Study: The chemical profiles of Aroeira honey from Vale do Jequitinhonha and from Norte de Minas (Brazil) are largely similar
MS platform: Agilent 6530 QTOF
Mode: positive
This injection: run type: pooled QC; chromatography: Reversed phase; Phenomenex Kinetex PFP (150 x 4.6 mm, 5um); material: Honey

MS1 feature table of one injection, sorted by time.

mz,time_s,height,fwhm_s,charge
247.094,541,1.4e3,5,-
453.209,541,1.4e3,2,-
259.116,541,1.3e3,5,-
111.081,541,1.3e3,8,-
437.233,541,1.2e3,4,-
239.125,542,3.4e3,6,-
261.112,542,2.6e3,3,-
195.158,542,2.4e3,4,-
245.136,542,3.4e3,8,-
110.975,542,2.5e3,21,-
257.128,542,2.2e3,6,-
271.085,542,1.9e3,4,-
943.990,542,1.5e3,7,-
333.145,543,4.6e3,5,-
225.111,543,2.3e3,10,-
363.162,543,2.9e3,4,1
263.138,543,1.4e3,6,-
227.032,543,1.1e3,3,-
297.240,544,2.3e3,13,-
317.115,544,1.6e3,9,-
315.155,544,1.6e3,12,-
285.161,544,1.3e3,6,-
321.095,544,1.2e3,4,-
105.033,544,1.1e3,5,-
179.069,544,1.0e3,10,-
299.104,544,4.1e3,4,1
923.014,544,3.0e3,18,1
261.129,544,1.8e3,12,-
116.932,544,1.3e3,29,-
152.981,544,1.1e3,14,-
135.082,544,1.1e3,13,-
289.126,545,1.9e3,16,-
149.058,545,1.8e3,14,-
329.116,545,1.1e3,4,-
241.944,545,2.9e3,157,-
284.105,545,1.6e3,4,-
275.147,546,2.8e3,5,-
276.157,546,1.8e3,4,-
195.092,546,2.4e3,4,-
149.096,546,1.6e3,5,-
449.191,546,1.2e3,5,-
130.195,546,1.2e3,4,-
109.027,546,1.1e3,5,-
265.024,546,1.1e3,8,-
107.073,547,4.6e3,35,-
267.119,547,3.3e3,4,-
359.133,547,3.0e3,4,-
120.082,547,2.3e3,11,-
339.163,547,1.2e3,3,-
167.108,547,1.9e3,2,-
110.071,547,1.3e3,25,-
259.115,547,1.2e3,4,-
351.093,547,1.2e3,8,-
353.301,547,1.1e3,6,-
366.116,548,3.1e3,5,-
344.134,548,2.6e3,4,-
357.118,548,1.5e3,7,-
367.124,548,1.3e3,5,-
233.135,548,1.2e3,32,-
150.111,548,1.2e3,3,-
129.103,548,1.9e3,5,-
488.157,548,1.7e3,4,-
343.136,548,1.2e3,5,-
455.153,549,3.6e3,4,1
309.122,549,2.0e3,5,-
329.175,549,1.5e3,5,-
223.098,549,1.5e3,6,-
215.124,549,1.5e3,7,-
361.138,549,1.4e3,7,-
152.903,549,1.3e3,21,-
108.081,549,1.8e3,16,-
377.144,549,1.7e3,5,-
186.150,549,1.2e3,20,-
126.967,549,1.1e3,18,-
176.986,550,3.0e3,3,-
357.211,550,1.2e3,5,-
313.122,550,1.4e3,7,-
107.050,550,1.3e3,7,-
125.027,550,1.3e3,6,-
121.029,551,3.4e3,10,-
379.150,551,3.0e3,7,-
365.126,551,1.8e3,3,-
248.097,551,1.6e3,5,-
123.117,551,1.4e3,8,-
231.083,551,1.1e3,6,-
141.002,551,1.0e3,8,-
143.001,551,3.1e3,6,-
243.024,551,2.9e3,6,-
105.070,551,2.8e3,8,-
223.064,551,2.3e3,4,-
243.090,551,2.2e3,4,-
207.115,551,2.0e3,4,-
449.195,551,2.0e3,5,-
108.085,551,1.8e3,2,-
128.951,551,1.6e3,5,-
553.267,551,1.5e3,2,-
213.106,551,1.2e3,3,-
103.054,551,1.1e3,9,-
186.073,551,1.1e3,4,-
109.101,552,4.7e3,4,-
415.237,552,4.4e3,3,1
509.172,552,4.2e3,4,1
387.169,552,4.0e3,5,1
208.122,552,3.9e3,4,-
239.113,552,3.5e3,5,-
143.003,552,3.5e3,6,-
111.082,552,3.4e3,4,-
258.126,552,3.1e3,4,-
309.094,552,2.5e3,4,-
321.092,552,2.2e3,4,-
393.123,552,2.0e3,4,-
497.234,552,1.9e3,4,-
565.108,552,1.8e3,4,-
383.031,552,1.8e3,3,-
571.144,552,1.7e3,3,-
551.251,552,1.5e3,4,-
133.101,552,1.4e3,10,-
240.115,552,1.4e3,4,-
105.043,552,1.3e3,4,-
579.086,552,1.3e3,3,-
339.089,552,1.3e3,4,-
142.948,552,1.2e3,5,-
119.017,552,1.2e3,5,-
430.202,552,1.2e3,2,-
280.049,552,1.2e3,3,-
623.110,552,1.2e3,3,-
121.101,552,1.1e3,8,-
455.211,552,4.9e3,4,-
563.110,552,4.3e3,3,-
261.037,552,3.9e3,5,-
561.111,552,3.9e3,3,1
227.096,552,3.5e3,5,-
431.205,552,3.4e3,4,-
259.120,552,2.9e3,5,-
253.053,552,2.9e3,5,-
289.075,552,2.3e3,4,-
541.109,552,2.3e3,3,1
281.047,552,2.2e3,4,-
527.228,552,2.1e3,3,-
111.013,552,2.1e3,4,-
581.265,552,2.0e3,4,-
383.298,552,1.9e3,6,-
401.248,552,1.9e3,3,-
457.205,552,1.9e3,4,-
307.062,552,1.9e3,3,-
290.092,552,1.8e3,4,-
245.020,552,1.6e3,4,-
267.064,552,1.6e3,11,-
237.081,552,1.6e3,5,-
140.069,552,1.5e3,3,-
277.097,552,1.4e3,7,-
365.227,552,1.3e3,3,-
599.070,552,1.3e3,3,-
266.066,552,1.2e3,5,-
443.140,552,1.2e3,4,-
124.991,552,1.2e3,7,-
123.012,552,1.1e3,4,-
191.074,553,4.0e3,5,-
225.058,553,2.5e3,4,-
541.224,553,2.4e3,5,1
597.295,553,1.9e3,3,-
533.265,553,1.5e3,5,-
314.132,553,1.2e3,8,-
323.109,553,1.2e3,10,-
231.081,553,1.1e3,7,-
132.102,553,1.0e3,36,-
249.092,553,2.9e3,6,-
119.085,553,2.3e3,4,-
399.258,553,1.7e3,4,-
305.158,553,1.5e3,7,-
371.175,554,2.7e3,3,-
211.087,554,1.7e3,6,-
221.103,554,1.6e3,2,-
318.109,554,1.4e3,4,-
465.186,554,1.3e3,5,-
206.116,554,1.1e3,6,-
128.954,554,1.1e3,6,-
308.131,554,2.8e3,5,-
156.080,554,1.0e3,8,-
146.096,555,1.5e3,7,-
335.101,555,1.0e3,13,-
147.056,555,3.2e3,3,-
217.105,555,1.6e3,7,-
345.149,556,2.1e3,8,-
362.196,556,1.8e3,5,-
359.162,556,1.7e3,6,-
259.113,556,1.4e3,3,-
258.150,556,1.3e3,3,-
167.108,556,1.2e3,4,-
144.066,556,4.2e3,3,-
128.950,556,1.9e3,5,-
228.102,556,1.7e3,7,-
234.150,556,1.6e3,7,-
351.101,556,1.5e3,2,-
414.273,556,1.2e3,6,-
287.103,557,4.5e3,4,-
411.163,557,3.3e3,5,1
513.159,557,1.2e3,13,-
469.132,557,1.0e3,3,-
336.110,557,1.5e3,2,-
382.145,557,1.1e3,15,-
215.082,558,4.1e3,4,-
271.086,558,2.8e3,5,-
319.174,558,2.2e3,6,-
309.128,558,1.5e3,14,-
150.112,558,1.1e3,10,-
351.136,558,1.1e3,5,-
289.163,558,2.8e3,5,-
210.118,558,2.6e3,6,-
255.110,558,1.4e3,6,-
120.083,558,1.2e3,4,-
132.080,558,1.0e3,11,-
141.037,558,1.0e3,14,-
207.032,559,1.6e3,8,-
315.154,559,1.2e3,7,-
264.124,559,1.1e3,11,-
194.117,559,1.0e3,7,-
169.076,559,2.1e3,9,-
337.090,559,1.8e3,7,-
149.056,559,1.6e3,6,-
264.120,559,1.2e3,6,-
188.071,560,2.1e3,8,-
111.045,560,1.3e3,6,-
309.122,560,1.2e3,4,-
158.097,560,1.1e3,11,-
307.175,560,2.3e3,4,-
347.123,561,2.8e3,17,-
105.034,561,1.1e3,8,-
349.098,561,1.7e3,10,-
389.182,561,1.6e3,3,-
439.155,561,1.6e3,4,-
365.103,561,1.5e3,8,-
123.116,561,1.2e3,21,-
313.123,561,1.2e3,13,-
260.023,561,1.1e3,5,-
286.201,562,2.7e3,4,-
217.101,562,2.3e3,6,-
300.996,562,2.0e3,4,-
317.112,562,1.6e3,5,-
483.147,562,1.3e3,4,-
171.094,562,1.1e3,6,-
153.028,562,2.3e3,4,-
303.100,562,1.7e3,4,-
105.044,562,1.3e3,5,-
172.060,562,1.3e3,3,-
427.035,562,1.2e3,4,-
307.110,562,1.2e3,10,-
346.091,562,1.2e3,7,-
353.305,562,1.0e3,14,-
191.002,563,4.6e3,6,-
265.004,563,4.5e3,6,-
381.116,563,4.0e3,5,1
399.044,563,3.1e3,4,-
371.167,563,2.8e3,5,-
547.200,563,2.3e3,5,-
316.975,563,2.1e3,4,-
204.012,563,2.0e3,5,-
147.983,563,1.9e3,5,-
139.076,563,1.8e3,15,-
275.995,563,1.6e3,5,-
244.046,563,1.6e3,4,-
177.994,563,1.4e3,4,-
163.979,563,1.3e3,5,-
623.044,563,1.1e3,2,-
395.074,563,1.1e3,4,-
207.138,563,4.7e3,4,-
359.133,563,4.5e3,4,1
249.025,563,3.2e3,5,1
251.015,563,2.6e3,4,-
123.081,563,2.5e3,4,-
385.051,563,2.5e3,4,-
379.100,563,2.5e3,4,-
463.171,563,2.3e3,18,-
421.022,563,2.3e3,4,-
329.173,563,1.6e3,12,-
403.158,563,1.3e3,3,-
337.122,563,1.3e3,2,-
123.044,563,1.2e3,7,-
165.129,563,1.1e3,5,-
418.243,564,2.3e3,4,-
149.096,564,2.1e3,5,-
189.127,564,1.5e3,6,-
229.096,564,1.2e3,6,-
368.203,564,1.2e3,5,-
279.020,564,1.1e3,2,-
223.060,564,1.0e3,9,-
343.136,564,2.4e3,4,-
135.116,564,1.9e3,2,-
175.008,564,1.4e3,6,-
445.156,564,1.3e3,7,-
450.231,564,1.3e3,2,-
263.127,564,1.0e3,9,-
388.252,565,1.7e3,4,-
151.075,565,1.3e3,5,-
114.068,565,1.1e3,5,-
371.228,565,2.4e3,5,-
121.029,565,2.3e3,15,-
345.152,565,1.7e3,7,-
174.057,566,1.3e3,6,-
137.057,566,1.2e3,4,-
215.126,566,4.0e3,24,-
349.102,566,1.9e3,4,-
122.068,566,1.5e3,5,-
242.118,566,1.5e3,5,-
335.157,566,1.2e3,9,-
343.130,566,1.1e3,6,-
335.104,566,1.1e3,5,-
334.109,567,3.2e3,21,-
290.103,567,2.0e3,4,-
339.084,567,1.8e3,4,-
183.089,567,1.3e3,6,-
345.219,567,1.1e3,4,-
313.118,567,1.4e3,6,-
150.115,567,1.4e3,4,-
126.968,567,1.0e3,10,-
176.070,568,3.0e3,5,-
485.164,568,1.2e3,4,-
197.010,568,1.1e3,5,-
185.108,569,3.0e3,6,-
303.136,569,2.6e3,35,-
477.823,569,1.3e3,7,-
179.069,569,1.1e3,3,-
166.086,569,1.1e3,4,-
407.187,570,2.2e3,5,1
261.130,570,1.6e3,4,-
245.134,570,1.6e3,6,-
411.162,570,1.8e3,4,-
149.059,570,1.6e3,18,-
267.120,570,1.4e3,8,-
158.060,571,1.7e3,9,-
110.069,571,1.5e3,11,-
148.039,571,1.5e3,9,-
257.134,571,1.4e3,7,-
289.123,571,1.2e3,7,-
373.154,571,1.2e3,5,-
367.070,571,1.1e3,7,-
116.976,572,2.1e3,28,-
272.128,572,1.9e3,4,-
152.903,572,1.1e3,17,-
274.118,572,3.9e3,5,-
188.070,572,2.8e3,5,1
307.081,572,1.5e3,10,-
128.071,573,3.0e3,6,-
337.091,573,2.9e3,6,-
244.941,573,2.5e3,16,-
352.108,573,2.3e3,9,-
347.085,573,1.8e3,41,-
122.969,573,1.1e3,5,-
109.029,573,1.1e3,5,-
217.105,573,1.5e3,28,-
149.063,573,1.3e3,3,-
476.182,573,1.2e3,5,1
200.164,573,1.1e3,4,-
347.127,574,3.4e3,5,-
349.098,574,2.1e3,9,-
141.959,574,1.6e3,10,-
242.150,574,1.1e3,8,-
473.192,574,4.4e3,6,1
152.070,574,4.4e3,4,-
120.045,574,2.6e3,7,-
240.138,574,2.1e3,3,-
321.094,575,2.2e3,5,-
172.039,575,2.2e3,6,-
150.111,575,1.2e3,12,-
348.136,575,1.2e3,9,-
513.163,575,1.1e3,3,-
116.049,575,3.4e3,5,-
313.119,575,2.4e3,5,-
162.055,575,2.2e3,6,-
105.034,575,1.4e3,10,-
279.159,575,1.3e3,38,-
116.930,575,1.3e3,22,-
136.074,575,1.2e3,8,-
195.088,576,2.5e3,5,-
172.040,576,2.0e3,4,-
265.133,576,1.8e3,5,-
234.147,576,1.6e3,15,-
421.169,576,1.3e3,5,-
216.981,576,1.2e3,6,-
138.063,576,1.2e3,2,-
216.127,576,1.1e3,7,-
389.176,576,1.5e3,11,-
441.802,576,1.4e3,59,-
209.079,576,1.3e3,4,-
179.069,576,1.3e3,15,-
463.173,576,1.1e3,15,-
394.141,577,2.3e3,4,-
329.172,577,2.0e3,13,-
360.135,577,1.8e3,4,-
265.025,577,1.4e3,20,-
109.103,577,1.3e3,7,-
427.185,577,1.2e3,6,-
160.075,577,1.1e3,10,-
349.183,577,1.0e3,9,-
260.093,577,4.2e3,5,1
195.090,577,2.2e3,6,-
361.130,577,1.7e3,5,-
285.120,577,1.5e3,32,-
161.065,577,1.2e3,4,-
173.107,578,2.8e3,4,-
